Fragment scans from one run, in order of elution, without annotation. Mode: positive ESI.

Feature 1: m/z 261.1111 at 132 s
# m/z,intensidad [%]
116.9878,65
121.1052,65
130.0671,85
134.9961,40
139.1145,63
158.0102,100
159.0045,60
177.0080,96
185.1094,54
190.9904,65
195.0123,48
219.1066,58
222.9963,29
223.0517,50
232.0569,54
243.0493,42

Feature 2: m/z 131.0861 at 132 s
# m/z,intensidad [%]
86.0975,43
100.9887,11
103.0512,12
113.9614,15
116.0619,23
118.1500,5
129.0642,11
131.0860,100

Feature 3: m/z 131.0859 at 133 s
# m/z,intensidad [%]
86.0947,13
90.9474,7
91.0590,10
103.0543,17
104.0090,6
113.9655,16
114.0104,9
118.9578,6
128.0330,5
129.0650,6
131.0847,100

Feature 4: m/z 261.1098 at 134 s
# m/z,intensidad [%]
133.0549,5
141.0729,7
159.0001,20
169.0191,5
169.0618,9
213.0245,6
216.1080,10
219.0927,12
220.0354,6
225.0434,8
232.0660,10
239.0505,15
243.1341,11
261.1099,100

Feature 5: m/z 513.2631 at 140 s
# m/z,intensidad [%]
86.0955,18
120.0817,7
140.0887,11
140.9960,7
158.0888,7
173.1331,8
175.0738,8
178.1348,13
195.0968,8
201.1207,11
229.1140,8
244.1302,10
259.1335,7
261.8245,7
284.1406,10
303.1033,11
316.1514,9
326.6891,7
380.7693,12
397.2115,9
398.9030,8
413.8661,8
471.2361,11
471.7539,7
509.0035,8
509.6029,7
511.2598,8
513.2696,100

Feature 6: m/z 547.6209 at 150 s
# m/z,intensidad [%]
86.0954,51
87.1001,15
96.0542,12
136.0662,16
187.1471,13
191.9392,20
197.1046,13
198.1109,14
235.1086,14
242.2549,15
270.8744,14
273.1790,17
319.9320,14
380.9194,13
408.3935,18
444.9818,15
480.9937,18
481.9994,15
502.9654,13
525.9413,17
526.5024,29
526.9855,46
527.7307,15
527.7789,13
535.5200,13
536.0015,15
537.4944,15
547.6202,100

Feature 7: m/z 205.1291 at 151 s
# m/z,intensidad [%]
89.9525,6
132.0793,6
133.9759,11
142.9511,8
143.9990,8
145.1021,8
163.1187,10
175.0754,7
175.9985,6
178.1255,17
181.1319,13
194.7790,8
196.0553,9
205.1275,100

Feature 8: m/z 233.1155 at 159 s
# m/z,intensidad [%]
145.0358,8
149.9400,10
170.9527,7
180.9937,7
188.1151,9
189.9274,7
191.9647,8
205.0978,10
210.9582,9
225.0347,17
233.1132,100

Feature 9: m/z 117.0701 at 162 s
# m/z,intensidad [%]
115.9683,7
116.0702,9
116.9628,7
117.0698,100

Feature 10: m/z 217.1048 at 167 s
# m/z,intensidad [%]
95.0082,7
115.0760,9
131.9041,11
134.0079,6
140.0009,7
145.1063,8
149.0489,7
157.0556,12
158.0089,8
170.0034,9
170.9600,4
185.1573,5
196.9878,13
200.8619,4
207.1035,7
213.0215,5
214.9763,10
215.0909,6
217.1056,100

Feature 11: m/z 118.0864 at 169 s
# m/z,intensidad [%]
76.0416,7
80.0105,11
115.0508,17
118.0878,100

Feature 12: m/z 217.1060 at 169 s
# m/z,intensidad [%]
110.9768,8
118.9434,8
132.9548,5
143.0881,9
171.1415,9
173.9826,7
174.9831,6
176.9756,7
177.0107,8
181.1013,8
195.9906,10
199.1552,7
201.1519,5
217.1055,100

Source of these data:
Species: Mus musculus
Acquired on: maXis
Health: autism spectrum disorder model
Study: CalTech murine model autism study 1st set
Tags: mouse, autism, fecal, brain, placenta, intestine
